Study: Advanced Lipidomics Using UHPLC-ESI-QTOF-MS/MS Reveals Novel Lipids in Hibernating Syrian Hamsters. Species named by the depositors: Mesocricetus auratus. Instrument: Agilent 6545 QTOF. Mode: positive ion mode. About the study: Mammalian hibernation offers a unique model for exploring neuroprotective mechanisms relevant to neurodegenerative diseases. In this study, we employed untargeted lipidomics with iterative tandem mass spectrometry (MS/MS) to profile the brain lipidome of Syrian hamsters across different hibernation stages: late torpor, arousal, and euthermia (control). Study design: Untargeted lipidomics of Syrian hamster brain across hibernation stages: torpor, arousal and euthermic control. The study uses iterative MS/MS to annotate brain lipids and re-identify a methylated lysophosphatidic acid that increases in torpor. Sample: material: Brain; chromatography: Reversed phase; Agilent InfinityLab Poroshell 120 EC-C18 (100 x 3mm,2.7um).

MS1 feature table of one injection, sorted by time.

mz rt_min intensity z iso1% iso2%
427.2802 0.89 1.8e3 - - -
403.2802 0.89 1.5e3 - - -
411.2852 0.89 1.4e3 1 43 -
317.2114 0.89 1.3e3 1 34 -
315.1938 0.89 1.2e3 - - -
273.1822 0.89 1.2e3 - - -
528.2927 0.89 9.5e2 - - -
570.3404 0.89 9.3e2 - - -
384.2951 0.89 8.3e2 - - -
437.1949 0.89 7.9e2 - - -
453.1885 0.89 6.9e2 - - -
379.2114 0.89 6.4e2 - - -
544.2890 0.89 6.2e2 - - -
510.2834 0.89 5.7e2 - - -
397.2314 0.89 5.5e2 - - -
301.2183 0.89 5.3e2 - - -
566.2714 0.89 4.7e2 - - -
409.2685 0.92 1.9e3 - - -
369.2040 0.92 1.6e3 - - -
353.2088 0.92 1.5e3 - - -
393.2725 0.92 1.4e3 1 40 -
442.3370 0.92 1.2e3 - - -
385.2695 0.92 9.1e2 - - -
100.1128 0.92 8.6e2 - - -
389.2624 0.92 7.3e2 - - -
206.0555 0.92 7.3e2 - - -
385.1993 0.92 7.2e2 - - -
473.2869 0.92 6.9e2 - - -
309.2047 0.92 6.8e2 - - -
431.2666 0.92 6.5e2 - - -
364.2679 0.92 6.4e2 - - -
299.1977 0.92 5.8e2 - - -
341.2078 0.92 5.8e2 - - -
435.1782 0.92 5.7e2 - - -
371.2561 0.92 5.4e2 - - -
413.3010 0.92 5.4e2 - - -
469.2885 0.92 4.9e2 - - -
345.2402 0.92 4.3e2 - - -
181.1229 0.92 4.1e2 - - -
121.1017 0.92 3.1e2 - - -
211.1329 0.92 3.1e2 - - -
307.1890 0.92 3.0e2 - - -
441.2958 0.94 1.8e3 - - -
258.2061 0.94 1.8e3 - - -
351.1932 0.94 1.7e3 - - -
407.2501 0.94 1.7e3 - - -
335.2202 0.94 1.5e3 - - -
457.2906 0.94 1.0e3 - - -
383.2198 0.94 8.8e2 - - -
371.1504 0.94 8.7e2 - - -
296.2300 0.94 8.5e2 - - -
419.2752 0.94 8.3e2 - - -
433.2754 0.94 6.6e2 - - -
449.2678 0.94 6.4e2 - - -
652.3815 0.94 5.8e2 - - -
455.3111 0.94 5.4e2 - - -
379.2479 0.94 5.3e2 - - -
355.1861 0.94 5.1e2 - - -
280.2353 0.94 4.9e2 - - -
349.2362 0.94 4.9e2 - - -
423.2134 0.94 4.6e2 - - -
405.2273 0.94 4.6e2 - - -
435.3049 0.94 4.6e2 - - -
416.3001 0.94 4.5e2 - - -
126.1103 0.94 4.5e2 - - -
445.2954 0.94 4.4e2 - - -
195.1378 0.94 4.2e2 - - -
596.3209 0.94 3.4e2 - - -
439.2807 0.96 1.4e3 - - -
333.2050 0.96 1.3e3 - - -
508.2662 0.96 1.0e3 1 34 -
365.2310 0.96 7.9e2 - - -
459.3069 0.96 7.1e2 - - -
550.3152 0.96 6.9e2 - - -
404.2822 0.96 6.7e2 - - -
330.2643 0.96 6.2e2 - - -
419.1835 0.96 5.5e2 - - -
483.3063 0.96 5.0e2 - - -
487.2979 0.96 4.9e2 - - -
413.2618 0.96 3.9e2 - - -
608.3200 0.96 3.8e2 - - -
552.3289 0.96 3.6e2 - - -
578.3066 0.96 3.5e2 - - -
680.4146 0.96 3.3e2 - - -
383.2515 0.99 1.5e3 - - -
455.2751 0.99 1.4e3 - - -
176.1223 0.99 1.4e3 - - -
367.1882 0.99 1.4e3 1 30 -
313.2373 0.99 1.1e3 - - -
401.2646 0.99 1.1e3 - - -
399.2141 0.99 1.0e3 - - -
349.1774 0.99 1.0e3 - - -
389.2997 0.99 7.9e2 - - -
510.3178 0.99 7.3e2 - - -
346.2600 0.99 7.0e2 - - -
469.3275 0.99 6.5e2 - - -
369.2361 0.99 6.4e2 - - -
638.3663 0.99 6.4e2 - - -
419.3116 0.99 5.8e2 - - -
396.2760 0.99 5.8e2 - - -
485.3216 0.99 5.6e2 - - -
371.2180 0.99 5.0e2 - - -
558.4246 0.99 4.9e2 - - -
668.3771 0.99 4.8e2 - - -
654.3636 0.99 4.8e2 - - -
423.2847 0.99 4.7e2 - - -
549.3869 0.99 4.5e2 - - -
184.1696 0.99 4.2e2 - - -
439.3169 0.99 4.1e2 - - -
487.3454 0.99 4.1e2 - - -
313.2115 0.99 4.0e2 - - -
666.3966 0.99 3.8e2 - - -
610.3392 0.99 3.4e2 - - -
450.2638 0.99 3.3e2 - - -
405.2949 0.99 3.3e2 - - -
337.2348 1.01 1.4e3 - - -
401.3032 1.01 1.1e3 - - -
395.2856 1.01 9.7e2 - - -
467.3103 1.01 8.0e2 - - -
348.2738 1.01 7.4e2 - - -
399.2855 1.01 6.7e2 - - -
445.3268 1.01 6.7e2 - - -
226.1342 1.01 6.1e2 - - -
161.1292 1.01 5.6e2 - - -
443.2401 1.01 5.2e2 - - -
465.2995 1.01 4.9e2 - - -
381.2042 1.01 4.5e2 - - -
708.4393 1.01 4.4e2 - - -
363.2515 1.01 4.3e2 - - -
353.2688 1.01 4.3e2 - - -
463.3359 1.01 3.8e2 - - -
614.4835 1.01 3.8e2 - - -
361.2357 1.01 3.6e2 - - -
650.3667 1.01 3.3e2 - - -
130.0969 1.03 7.2e2 - - -
257.1862 1.03 6.5e2 - - -
325.2351 1.03 5.3e2 - - -
533.3941 1.03 4.3e2 - - -
251.2000 1.06 1.6e3 - - -
269.2110 1.06 1.1e3 - - -
267.2313 1.06 5.7e2 - - -
522.2838 1.06 4.5e2 - - -
202.8857 1.06 4.0e2 - - -
180.9033 1.06 3.8e2 - - -
445.2916 1.06 3.3e2 - - -
355.2588 1.07 1.7e3 - - -
507.3658 1.07 1.6e3 - - -
400.3054 1.07 1.6e3 - - -
382.2947 1.07 1.5e3 - - -
417.2959 1.07 1.0e3 - - -
397.1998 1.07 1.0e3 - - -
523.3624 1.07 9.3e2 - - -
447.2997 1.07 8.1e2 - - -
291.1935 1.07 7.6e2 - - -
366.2995 1.07 7.0e2 - - -
383.2953 1.07 6.2e2 - - -
536.2984 1.07 6.0e2 - - -
491.3342 1.07 5.8e2 - - -
475.3388 1.07 5.7e2 - - -
339.2564 1.07 5.5e2 - - -
540.4459 1.07 4.7e2 - - -
458.3491 1.07 3.9e2 - - -
332.2795 1.07 3.1e2 - - -
471.3049 1.09 5.4e2 - - -
281.2115 1.09 4.7e2 - - -
107.0858 1.09 4.2e2 - - -
442.3426 1.11 6.5e2 - - -
324.2271 1.11 4.3e2 - - -
443.3446 1.11 4.3e2 - - -
337.2732 1.11 4.1e2 - - -
545.3773 1.11 3.7e2 - - -
130.0868 1.13 6.4e2 - - -
465.2623 1.13 4.7e2 - - -
134.1174 1.13 4.1e2 - - -
444.3104 1.13 3.7e2 - - -
543.3655 1.13 3.6e2 - - -
361.2317 1.13 3.4e2 - - -
283.2269 1.16 1.2e3 - - -
339.2617 1.16 9.1e2 - - -
253.2166 1.16 4.7e2 - - -
258.1830 1.16 4.5e2 - - -
265.2162 1.18 1.4e3 - - -
489.3691 1.18 1.1e3 - - -
449.3121 1.18 8.4e2 - - -
431.3105 1.18 8.3e2 - - -
178.1226 1.18 5.9e2 - - -
432.3322 1.18 5.7e2 - - -
388.3936 1.18 5.6e2 - - -
397.3061 1.18 5.6e2 - - -
135.0441 1.18 5.1e2 - - -
158.0921 1.18 4.4e2 - - -
221.1169 1.18 3.1e2 - - -
485.3588 1.18 2.4e2 - - -
156.0765 1.20 1.1e3 - - -
507.3758 1.20 8.3e2 - - -
505.3539 1.20 7.3e2 - - -
465.3077 1.20 6.2e2 - - -
524.3666 1.20 3.3e2 - - -
430.3233 1.20 3.1e2 - - -
439.3813 1.20 2.8e2 - - -
277.2157 1.22 1.4e3 - - -
358.2936 1.22 1.2e3 - - -
317.2084 1.22 1.1e3 - - -
454.3467 1.22 8.1e2 - - -
333.1835 1.22 5.9e2 - - -
359.2956 1.22 5.0e2 - - -
426.3399 1.22 4.6e2 - - -
305.2098 1.22 4.5e2 - - -
496.3031 1.25 1.5e3 1 42 -
343.2966 1.25 1.2e3 - - -
518.2854 1.25 1.0e3 - - -
534.2796 1.25 6.7e2 - - -
110.0711 1.27 1.2e3 - - -
341.2636 1.27 1.1e3 - - -
321.2418 1.27 1.0e3 - - -
425.3016 1.27 6.1e2 - - -
505.3825 1.27 5.9e2 - - -
461.3226 1.27 4.8e2 - - -
337.2105 1.27 4.6e2 - - -
408.3679 1.27 4.2e2 - - -
520.3330 1.27 3.4e2 - - -
428.3846 1.29 4.7e2 - - -
584.4723 1.29 3.2e2 - - -
327.2536 1.31 7.9e2 - - -
279.0936 1.31 5.4e2 - - -
404.3194 1.31 3.6e2 - - -
416.3441 1.34 8.1e2 - - -
566.3804 1.34 5.1e2 - - -
286.2337 1.34 4.5e2 - - -
527.4345 1.34 3.1e2 - - -
400.3522 1.36 1.8e3 - - -
401.3502 1.36 1.0e3 - - -
353.2090 1.36 9.8e2 - - -
324.2897 1.36 7.7e2 - - -
109.1015 1.36 4.1e2 - - -
444.3801 1.36 3.9e2 - - -
417.3445 1.36 3.8e2 - - -
142.9488 1.36 3.1e2 - - -
359.2174 1.38 3.4e2 - - -
523.3714 1.38 3.4e2 - - -
403.3165 1.40 1.5e3 - - -
342.2994 1.40 6.9e2 - - -
343.2229 1.40 5.1e2 - - -
101.1069 1.40 3.7e2 - - -
455.3477 1.40 3.6e2 - - -
135.1171 1.40 2.6e2 - - -
367.2456 1.42 1.3e3 - - -
293.2473 1.42 9.6e2 - - -
428.3205 1.42 3.3e2 - - -
149.0987 1.42 2.9e2 - - -
362.2896 1.45 1.7e3 1 36 -
351.2514 1.45 1.3e3 - - -
387.3207 1.45 1.2e3 1 31 -
261.2212 1.45 1.1e3 1 30 -
540.3298 1.45 8.7e2 - - -
383.2191 1.45 6.6e2 - - -
243.2103 1.45 5.5e2 - - -
524.3345 1.45 4.5e2 - - -
644.4930 1.45 3.4e2 - - -
496.3030 1.47 1.4e3 - - -
439.2680 1.47 1.0e3 - - -
506.3236 1.47 9.6e2 - - -
130.0971 1.47 5.2e2 - - -
924.0139 1.47 4.8e2 - - -
160.1331 1.47 3.1e2 - - -
121.1009 1.47 3.0e2 - - -
416.3476 1.49 7.0e2 - - -
545.3808 1.49 5.3e2 - - -
253.2163 1.49 4.6e2 - - -
311.2580 1.49 4.6e2 - - -
144.9266 1.49 3.9e2 - - -
324.2273 1.49 2.8e2 - - -
522.3187 1.52 1.4e3 - - -
427.3159 1.52 1.0e3 - - -
186.9118 1.52 7.2e2 - - -
483.4076 1.52 3.3e2 - - -
433.3307 1.54 9.2e2 - - -
381.3114 1.54 8.3e2 - - -
305.3027 1.54 5.6e2 - - -
459.3428 1.54 4.6e2 - - -
100.1122 1.54 3.9e2 - - -
164.9298 1.56 1.1e3 - - -
690.3973 1.58 1.1e3 - - -
417.3370 1.58 6.8e2 - - -
109.1015 1.58 4.1e2 - - -
380.3359 1.58 4.0e2 - - -
323.2576 1.61 8.8e2 - - -
309.2415 1.61 6.9e2 - - -
349.2348 1.61 6.7e2 - - -
164.1280 1.61 5.3e2 - - -
658.5093 1.61 4.2e2 - - -
387.2887 1.61 4.1e2 - - -
208.1327 1.61 3.9e2 - - -
411.2697 1.63 7.4e2 - - -
406.3148 1.63 6.9e2 - - -
337.2746 1.63 6.3e2 - - -
663.4535 1.63 4.3e2 - - -
142.9484 1.63 2.8e2 - - -
395.2769 1.65 1.5e3 - - -
539.2986 1.65 1.2e3 - - -
372.3110 1.65 1.0e3 - - -
263.2369 1.65 7.8e2 - - -
447.3427 1.65 6.3e2 - - -
393.2612 1.65 5.5e2 - - -
254.1381 1.65 4.9e2 - - -
610.3714 1.68 1.8e3 - - -
353.2702 1.68 1.2e3 - - -
490.3711 1.68 5.0e2 - - -
652.3820 1.70 1.7e3 - - -
666.3968 1.70 1.6e3 1 44 -
357.3033 1.70 1.2e3 - - -
680.3403 1.70 1.2e3 - - -
489.3681 1.70 9.5e2 - - -
682.3926 1.70 8.6e2 - - -
126.1109 1.70 5.8e2 - - -
321.2395 1.70 5.2e2 - - -
644.4924 1.70 3.4e2 - - -
309.2376 1.70 3.1e2 - - -
281.2473 1.72 1.2e3 - - -
397.2933 1.72 1.0e3 - - -
371.3255 1.72 1.0e3 - - -
374.3273 1.72 6.1e2 - - -
285.2285 1.75 1.6e3 1 21 -
373.2958 1.75 8.8e2 - - -
680.4134 1.75 7.4e2 - - -
668.4108 1.75 7.1e2 - - -
299.2580 1.75 6.7e2 - - -
443.3449 1.75 3.4e2 - - -
623.3673 1.77 1.0e3 - - -
412.3052 1.77 8.7e2 - - -
720.4434 1.77 6.9e2 - - -
230.2476 1.77 5.2e2 - - -
428.3832 1.77 4.1e2 - - -
325.2747 1.79 1.3e3 - - -
694.4283 1.79 1.1e3 1 47 -
307.2628 1.79 9.4e2 - - -
342.2996 1.79 6.3e2 - - -
347.2558 1.79 6.0e2 - - -
710.4200 1.79 4.4e2 - - -
558.4215 1.79 4.0e2 - - -
501.3841 1.79 2.9e2 - - -
696.4410 1.82 6.6e2 - - -
692.4124 1.82 6.2e2 - - -
400.3028 1.82 4.8e2 - - -
291.2316 1.82 4.1e2 - - -
112.0953 1.82 3.6e2 - - -
708.4446 1.84 9.0e2 - - -
442.3377 1.84 9.0e2 - - -
722.4595 1.84 6.8e2 - - -
654.4053 1.84 6.6e2 - - -
383.2895 1.84 5.5e2 - - -
316.2343 1.84 4.6e2 - - -
349.2345 1.84 3.3e2 - - -
381.3098 1.84 2.9e2 - - -
668.4240 1.86 1.7e3 - - -
509.3949 1.86 1.2e3 - - -
325.2358 1.86 8.1e2 - - -
351.2508 1.86 3.2e2 - - -
632.3534 1.88 1.7e3 - - -
288.2897 1.88 1.1e3 - - -
441.3322 1.88 9.5e2 - - -
399.3188 1.88 7.5e2 - - -
379.2823 1.88 5.2e2 - - -
100.0756 1.88 4.9e2 - - -
238.0938 1.88 3.6e2 - - -
452.3479 1.91 1.2e3 - - -
413.3375 1.91 9.1e2 - - -
682.3558 1.91 7.4e2 - - -
394.2950 1.91 6.1e2 - - -
413.3050 1.91 5.3e2 - - -
101.1069 1.91 4.0e2 - - -
223.1158 1.93 1.8e3 - - -
624.3855 1.93 1.5e3 - - -
700.3669 1.93 7.9e2 - - -
400.3474 1.93 6.1e2 - - -
507.3794 1.93 4.4e2 - - -
524.3331 1.93 3.7e2 - - -
503.3838 1.95 6.0e2 - - -
381.3003 1.95 5.6e2 - - -
722.3887 1.97 4.0e2 - - -
300.2018 1.97 3.5e2 - - -
650.4003 2.00 5.6e2 - - -
385.3027 2.00 3.1e2 - - -
390.3211 2.02 1.4e3 - - -
415.3519 2.02 1.0e3 - - -
373.2978 2.02 6.6e2 - - -
411.3194 2.02 3.5e2 - - -
850.5782 2.02 3.4e2 - - -
226.1334 2.04 5.6e2 - - -
384.2959 2.04 4.7e2 - - -
150.1123 2.06 9.4e2 - - -
367.2687 2.06 4.2e2 - - -
221.1168 2.06 3.7e2 - - -
415.3191 2.09 1.6e3 1 44 -
412.3520 2.09 8.3e2 - - -
397.3063 2.09 7.6e2 - - -
354.3001 2.09 6.6e2 - - -
190.9414 2.09 4.4e2 - - -
715.3650 2.11 1.4e3 - - -
390.2668 2.11 1.0e3 - - -
